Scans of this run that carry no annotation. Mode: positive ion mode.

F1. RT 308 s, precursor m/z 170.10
55.9352: 2.0; 65.0393: 1.3; 88.9689: 1.5; 92.0501: 13.3; 93.0579: 22.2; 114.9723: 0.5; 128.9510: 9.4; 146.9616: 8.0; 153.0699: 1.4; 170.0965: 100.0

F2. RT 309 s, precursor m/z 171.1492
55.0551: 9.1; 69.0706: 1.2; 72.0452: 52.1; 83.0862: 13.5; 89.0716: 57.6; 93.0581: 2.7; 94.0613: 1.3; 148.0184: 1.4; 171.1494: 100.0

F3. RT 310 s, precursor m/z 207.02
55.0188: 26.0; 74.9382: 2.0; 84.9463: 3.0; 115.0215: 2.6; 115.9645: 100.0; 116.9722: 30.2; 133.9748: 44.8; 143.0162: 34.9; 156.9910: 9.2; 165.9913: 12.7; 184.0020: 28.5

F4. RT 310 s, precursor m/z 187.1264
55.0552: 7.4; 55.9353: 29.6; 60.9387: 9.8; 72.9378: 9.0; 74.9536: 4.3; 83.0864: 18.0; 88.0222: 100.0; 90.9483: 19.5; 100.9574: 8.9; 104.9522: 8.5; 105.9353: 8.2; 116.9522: 33.9; 117.9599: 23.2; 118.9677: 81.7; 119.9755: 85.3; 123.9456: 16.4; 128.9511: 12.0; 134.9624: 27.6; 135.9455: 4.0; 135.9703: 10.0; 136.9531: 4.1; 141.9836: 12.0; 146.9616: 15.5; 153.9568: 9.6; 163.9407: 24.3; 163.9650: 28.5; 181.9507: 20.8; 187.1266: 60.4

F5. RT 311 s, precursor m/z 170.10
55.9352: 1.7; 65.0394: 1.5; 88.9690: 0.6; 92.0501: 13.7; 93.0579: 22.7; 128.9510: 9.4; 146.9615: 8.4; 146.9816: 0.5; 153.0699: 1.5; 170.0965: 100.0

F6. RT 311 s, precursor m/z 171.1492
55.0552: 9.6; 69.0705: 2.4; 72.0452: 57.9; 83.0863: 14.0; 88.9531: 1.2; 89.0716: 58.6; 93.0581: 1.9; 94.0612: 2.9; 171.1494: 100.0

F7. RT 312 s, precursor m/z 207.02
55.0187: 31.6; 84.9464: 2.9; 115.0223: 5.1; 115.9645: 100.0; 116.9724: 29.4; 119.0166: 2.0; 129.9803: 2.2; 133.9748: 56.2; 143.0163: 37.9; 156.9907: 7.9; 165.9912: 12.8; 184.0017: 29.2

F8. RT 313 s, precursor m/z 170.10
55.9352: 1.2; 65.0393: 0.8; 88.9690: 0.8; 92.0501: 12.8; 93.0579: 20.5; 128.9510: 9.7; 146.9614: 7.6; 146.9816: 1.2; 153.0699: 0.6; 170.0966: 100.0

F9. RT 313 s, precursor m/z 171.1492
55.0551: 8.9; 69.0707: 1.5; 72.0452: 56.4; 83.0863: 15.6; 89.0716: 59.7; 93.0581: 2.3; 94.0611: 1.6; 171.1494: 100.0

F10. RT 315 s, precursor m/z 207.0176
55.0188: 22.5; 74.9384: 2.2; 115.0217: 3.3; 115.9645: 100.0; 116.9723: 26.9; 129.9800: 3.0; 133.9750: 49.5; 143.0163: 25.6; 156.9907: 6.5; 165.9915: 11.5; 184.0017: 29.3

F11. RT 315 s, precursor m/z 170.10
55.9351: 1.7; 65.0395: 0.7; 88.9691: 0.8; 92.0500: 14.3; 93.0579: 22.0; 128.9510: 8.5; 146.9615: 7.7; 153.0703: 0.7; 170.0965: 100.0

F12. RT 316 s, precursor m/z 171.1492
55.0552: 9.3; 69.0706: 2.6; 72.0452: 53.9; 83.0862: 15.6; 89.0716: 57.0; 93.0583: 2.1; 94.0611: 2.6; 171.1494: 100.0

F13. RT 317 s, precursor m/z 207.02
55.0187: 29.7; 74.9381: 2.4; 115.0216: 5.9; 115.9645: 100.0; 116.9723: 33.9; 129.9800: 2.3; 133.9748: 50.8; 143.0164: 35.5; 156.9909: 7.3; 165.9910: 11.2; 184.0015: 32.3

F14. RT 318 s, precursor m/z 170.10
55.9354: 1.0; 65.0394: 1.3; 88.9688: 0.6; 92.0501: 14.2; 93.0579: 21.0; 128.9510: 6.8; 146.9616: 6.9; 153.0696: 0.8; 170.0965: 100.0

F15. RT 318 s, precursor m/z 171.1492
55.0551: 12.0; 69.0707: 2.8; 72.0452: 53.2; 83.0862: 15.0; 89.0716: 63.8; 93.0579: 1.5; 94.0611: 3.4; 171.1493: 100.0

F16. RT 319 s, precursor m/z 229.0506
65.9568: 11.7; 65.9605: 10.5; 229.0506: 100.0

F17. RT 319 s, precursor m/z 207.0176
55.0187: 23.0; 74.9383: 2.9; 102.9567: 2.5; 115.0219: 8.1; 115.9645: 100.0; 116.9723: 23.1; 119.0165: 2.2; 129.9799: 3.6; 133.9748: 50.2; 143.0162: 34.2; 156.9908: 6.9; 165.9912: 13.3; 175.0428: 6.3; 184.0019: 28.9

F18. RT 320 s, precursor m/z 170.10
55.9353: 1.5; 65.0394: 0.6; 66.8822: 0.6; 88.9688: 0.5; 92.0501: 14.2; 93.0579: 21.6; 128.9509: 6.9; 146.9615: 6.4; 153.0697: 0.8; 170.0965: 100.0

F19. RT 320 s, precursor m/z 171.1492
55.0551: 8.2; 69.0705: 2.8; 72.0452: 55.9; 83.0862: 13.4; 89.0716: 63.8; 93.0579: 2.6; 94.0611: 2.6; 171.1494: 100.0

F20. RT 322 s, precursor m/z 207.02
55.0187: 21.8; 115.0219: 2.9; 115.9645: 100.0; 116.9723: 24.1; 129.9803: 2.1; 133.9749: 42.3; 143.0165: 27.4; 156.9910: 6.8; 165.9912: 10.5; 175.0425: 3.2; 184.0020: 24.3

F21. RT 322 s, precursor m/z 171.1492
55.0551: 10.6; 67.0893: 1.4; 69.0706: 1.5; 72.0452: 53.5; 83.0862: 15.5; 88.9531: 1.2; 89.0716: 59.4; 93.0578: 2.8; 94.0613: 1.2; 171.1494: 100.0

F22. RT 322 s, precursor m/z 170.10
55.9352: 1.8; 65.0394: 0.8; 88.9691: 0.6; 92.0501: 13.6; 93.0579: 20.5; 128.9510: 8.0; 146.9617: 6.2; 153.0694: 0.7; 170.0966: 100.0

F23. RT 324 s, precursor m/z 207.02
55.0187: 19.7; 102.9568: 2.9; 115.0214: 2.1; 115.9645: 100.0; 116.9724: 25.0; 119.0168: 2.4; 129.9798: 2.5; 133.9749: 53.1; 143.0164: 23.2; 156.9909: 6.0; 165.9913: 10.7; 175.0428: 2.6; 184.0016: 30.8

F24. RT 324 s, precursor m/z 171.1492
55.0552: 9.0; 67.0913: 2.4; 69.0706: 2.8; 72.0452: 52.6; 83.0863: 12.6; 89.0716: 56.1; 93.0581: 1.3; 94.0610: 2.9; 171.1493: 100.0

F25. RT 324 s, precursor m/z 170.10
55.9352: 1.3; 65.0392: 0.7; 88.9690: 0.5; 92.0501: 13.3; 93.0579: 20.9; 128.9510: 6.6; 146.9616: 6.7; 153.0706: 0.8; 170.0966: 100.0

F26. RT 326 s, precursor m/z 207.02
55.0188: 24.4; 102.9568: 2.3; 115.0214: 5.2; 115.9645: 100.0; 116.9723: 28.2; 133.9749: 50.6; 143.0165: 26.6; 156.9911: 8.2; 165.9905: 11.0; 175.0418: 2.3; 184.0018: 29.6

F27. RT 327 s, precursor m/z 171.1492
55.0551: 10.0; 69.0707: 1.4; 72.0452: 56.5; 83.0863: 13.4; 89.0716: 61.5; 93.0582: 1.2; 94.0612: 2.8; 171.1494: 100.0

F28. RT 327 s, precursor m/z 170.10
55.9352: 1.5; 65.0393: 0.8; 67.0896: 1.5; 92.0501: 13.0; 93.0579: 21.5; 128.9510: 6.1; 146.9615: 6.0; 153.0705: 1.6; 170.0966: 100.0

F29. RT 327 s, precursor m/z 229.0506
56.9627: 2.9; 124.8775: 2.8; 229.0507: 100.0

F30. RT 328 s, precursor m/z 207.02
55.0188: 19.9; 84.9464: 2.3; 115.9645: 100.0; 116.9725: 25.6; 133.9748: 44.1; 138.9803: 2.8; 143.0164: 27.0; 156.9912: 6.2; 165.9914: 7.1; 184.0016: 26.3

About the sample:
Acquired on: Q Exactive Plus
Preparation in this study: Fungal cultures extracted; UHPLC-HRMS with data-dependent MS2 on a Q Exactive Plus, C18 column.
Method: UHPLC-HRMS ddMS2 C18 Q Exactive Plus
Run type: medium control
Study: environmental fungi dataset 01
Accession: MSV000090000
